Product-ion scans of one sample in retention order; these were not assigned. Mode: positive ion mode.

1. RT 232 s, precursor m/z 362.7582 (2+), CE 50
peak_mz	102.0915	125.8412	186.3256	195.8387	272.6471	349.8606
RA	100	58	57	64	71	60

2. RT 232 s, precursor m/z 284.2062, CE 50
peak_mz	58.4395	64.1112	82.6398	102.0913	119.8096
RA	63	65	59	100	55

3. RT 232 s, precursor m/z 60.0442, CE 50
peak_mz	42.0338	43.0178	60.0443
RA	1	35	100

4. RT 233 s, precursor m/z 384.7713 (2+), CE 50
peak_mz	81.0695	84.0803	102.0914	108.7801	123.1165	173.1414	187.5703	202.1071	585.3742	745.3163
RA	16	14	100	11	14	10	11	13	21	12

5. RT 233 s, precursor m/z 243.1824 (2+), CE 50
peak_mz	57.0698	58.0650	62.0600	67.0542	81.0697	84.0807	95.0856	102.0912	103.0946	123.1167	128.1069	243.1826	302.1958	424.3055
RA	2	3	17	3	18	8	3	100	2	29	4	17	29	5

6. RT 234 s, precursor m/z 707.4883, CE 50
peak_mz	100.8837	327.0786	383.1410	439.2038	495.2667	515.3831	551.3306
RA	32	87	60	51	47	31	100

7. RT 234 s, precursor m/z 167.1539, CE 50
peak_mz	42.8574	43.6880	56.5946	79.3302	167.1543
RA	31	31	31	33	100

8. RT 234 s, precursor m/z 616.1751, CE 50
peak_mz	467.0958	468.1026	469.1122	470.1194	481.1077	482.1178	483.1260	484.1330	496.1343	497.1415	498.1495	557.1624	616.1754
RA	3	7	2	2	3	9	17	2	5	56	88	84	100

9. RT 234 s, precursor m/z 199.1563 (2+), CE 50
peak_mz	56.4321	58.0650	74.0964	81.0697	84.0809	95.0856	100.0760	123.1167	133.0140	156.8498	199.1569	257.9930	258.1694	259.7923	272.4626
RA	3	100	14	18	6	4	4	21	3	3	16	3	23	3	3

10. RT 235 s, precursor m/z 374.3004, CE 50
peak_mz	59.7229	74.4702	78.2500	108.9799	195.9389
RA	92	78	75	100	90

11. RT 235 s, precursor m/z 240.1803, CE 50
peak_mz	51.5271	59.0024	95.3287	99.0765	107.3755	112.7818	116.6851
RA	100	82	73	72	83	79	82

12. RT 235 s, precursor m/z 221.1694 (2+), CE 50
peak_mz	57.0698	58.0650	62.0599	67.0540	79.0542	81.0697	84.0807	85.0647	95.0855	102.0912	103.0949	123.1167	124.1200	128.1066	140.1433	221.1695	258.1696	259.1722	302.1955	380.2786
RA	4	100	26	6	2	38	15	4	6	95	3	52	3	4	7	37	53	3	10	10

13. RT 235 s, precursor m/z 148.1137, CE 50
peak_mz	45.0335	60.0807	89.0404	131.0900	148.1137
RA	17	24	11	7	100

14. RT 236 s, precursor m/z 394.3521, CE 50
peak_mz	58.9061	144.8906	231.7714	309.1126	394.3489
RA	47	44	47	55	100

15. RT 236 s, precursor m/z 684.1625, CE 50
peak_mz	73.0469	179.8098	225.7498	436.4222	473.5058	594.1644
RA	69	69	70	100	83	100

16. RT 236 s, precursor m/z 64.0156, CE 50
peak_mz	50.8737	53.4738
RA	88	100

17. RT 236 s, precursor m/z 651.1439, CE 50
peak_mz	195.0535	238.0216	482.1150	483.1262	491.7745	492.5910	497.1451	498.1474	557.1651	615.1694	651.1533
RA	43	44	56	99	42	45	100	94	85	92	52

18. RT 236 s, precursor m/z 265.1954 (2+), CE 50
peak_mz	57.0697	62.0600	81.0698	84.0804	85.0649	88.0566	95.0855	102.0912	123.1167	128.0881	128.1069	145.0494	145.1022	146.0982	195.1364	215.1521	246.1337	265.1941	302.1979	328.1921	346.2238	468.3250
RA	5	14	22	12	5	4	4	100	30	7	5	11	4	12	4	6	12	12	6	12	15	5

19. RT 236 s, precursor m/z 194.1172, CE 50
peak_mz	58.0652	118.8848	135.0440	161.1197	194.1167
RA	37	21	100	23	42

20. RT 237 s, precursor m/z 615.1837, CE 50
peak_mz	165.8095	466.8572	496.1527	497.1590	556.1699	615.1840
RA	20	17	75	87	80	100

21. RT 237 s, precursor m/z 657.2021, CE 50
peak_mz	74.4790	103.1766	138.7731
RA	93	97	100

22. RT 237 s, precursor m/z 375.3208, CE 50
peak_mz	76.9506	143.7705	298.9804
RA	78	100	84

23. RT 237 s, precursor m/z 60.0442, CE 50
peak_mz	42.0338	43.0178	60.0443
RA	1	37	100

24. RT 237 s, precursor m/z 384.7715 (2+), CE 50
peak_mz	80.7571	81.0697	84.0806	86.0663	102.0911	113.7984	115.9605	123.1174	145.0505	197.0382	314.5446	585.3743
RA	11	18	18	13	100	12	11	17	12	13	14	23

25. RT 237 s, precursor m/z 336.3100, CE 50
peak_mz	57.0699	92.0675	137.0877	142.8747
RA	87	78	81	100

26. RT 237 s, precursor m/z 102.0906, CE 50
peak_mz	46.0653	74.0964	95.0042	102.0907
RA	41	100	42	57

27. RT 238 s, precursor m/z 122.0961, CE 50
peak_mz	42.7317	78.3739	94.3114	122.0963
RA	5	5	6	100

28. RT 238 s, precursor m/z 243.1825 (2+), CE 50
peak_mz	57.0697	58.0650	62.0600	67.0543	81.0698	84.0807	95.0854	102.0913	103.0946	123.1168	128.1069	243.1826	302.1960	424.3054
RA	2	2	15	2	17	7	3	100	3	28	4	18	26	5

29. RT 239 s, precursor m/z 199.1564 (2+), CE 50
peak_mz	55.3973	56.3272	58.0651	64.8455	68.8037	72.5610	74.0963	81.0697	82.0728	84.0808	92.4214	118.6816	123.1166	156.3582	199.1566	258.1705	265.3631	392.2355
RA	3	3	100	3	3	3	17	18	3	9	3	4	26	4	8	23	3	3

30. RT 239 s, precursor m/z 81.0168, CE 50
peak_mz	45.3864	55.7207	70.2003	81.0172
RA	29	28	31	100

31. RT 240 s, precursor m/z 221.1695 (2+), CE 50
peak_mz	57.0698	58.0650	62.0599	67.0542	81.0697	84.0806	85.0647	95.0855	102.0912	103.0946	123.1167	124.1197	128.1067	140.1433	221.1697	258.1696	259.1731	302.1958	380.2793
RA	5	100	25	6	38	15	5	6	98	2	61	3	4	6	39	54	4	10	10

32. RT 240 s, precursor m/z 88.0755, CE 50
peak_mz	70.0651	88.0757
RA	45	100

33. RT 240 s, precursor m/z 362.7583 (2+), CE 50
peak_mz	85.5550	102.0915	107.5850	121.4492	123.1185	157.3010	202.1085	242.3933	253.9966	257.8183	286.6518	632.1187	653.7708
RA	43	100	33	31	36	33	38	32	39	33	35	38	43

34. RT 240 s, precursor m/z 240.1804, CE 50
peak_mz	53.6496	102.6319	138.2582	150.9251	213.0560
RA	80	80	90	100	97

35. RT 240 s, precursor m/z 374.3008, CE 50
peak_mz	52.2469	59.1128	103.8795	165.6184
RA	100	88	95	97

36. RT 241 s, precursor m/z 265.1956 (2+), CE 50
peak_mz	57.0698	62.0600	67.0543	81.0698	84.0807	85.0647	88.0567	95.0855	102.0913	123.1168	128.0878	128.1070	145.0495	145.1018	146.0983	206.1018	215.1525	246.1332	302.1972	328.1923	346.2241	424.3070
RA	4	16	4	27	13	6	6	5	100	35	7	3	4	3	11	4	10	15	8	16	13	3

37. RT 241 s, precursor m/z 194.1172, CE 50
peak_mz	58.0651	63.7503	90.1933	101.3760	118.4912	135.0442	194.1178
RA	30	24	22	25	27	100	81

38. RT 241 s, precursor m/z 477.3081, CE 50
peak_mz	94.9518	102.0911	179.1107	183.9277
RA	90	100	95	94

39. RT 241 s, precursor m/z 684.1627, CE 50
peak_mz	99.8526	184.1281	279.7579	521.1481
RA	47	51	57	100

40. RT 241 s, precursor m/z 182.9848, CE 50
peak_mz	52.8765	52.8797	60.2737	71.7089	74.1162	106.5022	173.4464
RA	99	88	99	98	89	100	100

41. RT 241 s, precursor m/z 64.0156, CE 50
peak_mz	45.6769	54.7494	60.1598	60.7006	62.1683
RA	91	100	88	86	100

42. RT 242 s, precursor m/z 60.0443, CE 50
peak_mz	42.0337	43.0178	60.0443
RA	1	36	100

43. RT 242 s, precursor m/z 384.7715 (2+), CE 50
peak_mz	81.0698	84.0804	86.4970	102.0911	122.9754	123.1170	145.0498	182.2473	202.1082	238.5881	241.7693	257.3721	296.9922	585.3688	599.5904
RA	15	18	10	100	9	21	13	8	10	8	8	8	9	13	10

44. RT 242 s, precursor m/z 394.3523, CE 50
peak_mz	58.7475	66.6152	107.1234	134.0967
RA	59	65	69	100

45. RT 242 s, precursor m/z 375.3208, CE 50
peak_mz	64.6728	67.2579	74.3770	275.7193	366.8560
RA	86	92	98	100	98

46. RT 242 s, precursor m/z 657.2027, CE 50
peak_mz	83.3388	115.3872	156.3817	169.7602	203.6792	443.6081
RA	100	83	95	88	95	92

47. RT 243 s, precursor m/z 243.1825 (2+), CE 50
peak_mz	57.0698	58.0651	62.0600	67.0542	81.0697	84.0807	95.0853	102.0912	103.0944	123.1167	128.1068	243.1826	302.1958	303.1997	424.3056
RA	2	2	16	2	18	9	2	100	2	27	4	15	25	2	4

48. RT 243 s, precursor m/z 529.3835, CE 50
peak_mz	102.0910	371.5505	405.3495	529.3840
RA	100	17	18	44

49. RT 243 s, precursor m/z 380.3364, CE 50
peak_mz	58.0649	81.0694	123.1177
RA	100	35	26

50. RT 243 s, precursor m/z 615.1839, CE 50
peak_mz	273.2525	496.1493	497.1565	556.1737	615.1782
RA	20	62	80	69	100

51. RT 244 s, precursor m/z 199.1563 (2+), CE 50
peak_mz	52.0213	58.0650	74.0963	77.9095	81.0701	84.0806	100.0757	123.1168	147.0308	199.1586	258.1696
RA	5	100	21	5	16	8	5	24	6	7	19

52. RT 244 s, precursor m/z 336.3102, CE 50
peak_mz	51.7471	125.7077	216.6198
RA	88	86	100

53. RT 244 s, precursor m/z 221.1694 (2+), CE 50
peak_mz	57.0698	58.0651	62.0600	67.0542	79.0542	81.0698	84.0807	85.0648	95.0855	102.0913	103.0949	123.1167	124.1204	128.1066	140.1434	221.1696	258.1699	259.1718	302.1962	380.2789
RA	5	100	26	6	2	40	16	5	6	97	3	59	3	5	6	36	55	3	13	9

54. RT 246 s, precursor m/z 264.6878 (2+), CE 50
peak_mz	57.0698	62.0602	68.4440	81.0601	81.0698	84.0808	84.6608	87.0596	88.0563	100.7096	102.0913	108.4475	123.1170	128.0873	146.0987	246.1339	327.1970	328.1907	346.2226	428.3303
RA	6	11	6	7	32	14	6	7	8	6	100	5	35	8	13	11	8	12	8	7

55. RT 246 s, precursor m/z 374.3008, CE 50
peak_mz	55.7684	78.6069	122.0427	212.0219
RA	100	83	81	78

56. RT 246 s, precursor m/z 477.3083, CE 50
peak_mz	54.9047	96.5089	102.0925
RA	78	82	100

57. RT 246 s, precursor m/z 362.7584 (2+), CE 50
peak_mz	80.3615	102.0913	116.8223	202.1090	238.3137	254.3567
RA	31	100	33	36	30	35

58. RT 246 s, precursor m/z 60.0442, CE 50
peak_mz	42.0337	43.0178	60.0443
RA	1	35	100

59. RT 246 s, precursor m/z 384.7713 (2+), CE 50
peak_mz	81.0697	84.0808	91.9272	94.1320	94.1406	101.1761	102.0912	123.1170	135.6921	202.1081	258.6661	585.3752	663.3548
RA	15	20	8	8	9	8	100	20	8	12	7	15	8

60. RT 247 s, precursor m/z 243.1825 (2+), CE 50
peak_mz	57.0699	58.0650	62.0600	67.0542	81.0697	84.0807	95.0855	102.0912	103.0947	123.1167	128.1069	243.1827	302.1959	303.1992	424.3048
RA	2	3	15	3	16	8	3	100	3	27	4	17	25	3	4

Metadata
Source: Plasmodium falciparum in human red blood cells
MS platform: Thermo Orbitrap Exploris 240
Sample: time: 8 h; material: red blood cells; treatment: vehicle (DMSO); health: infected; strain: PfD7-GFP; chromatography: HILIC; Atlantis Premier BEH Z-HILIC (100 x 2.1mm, 1.7um)
Project: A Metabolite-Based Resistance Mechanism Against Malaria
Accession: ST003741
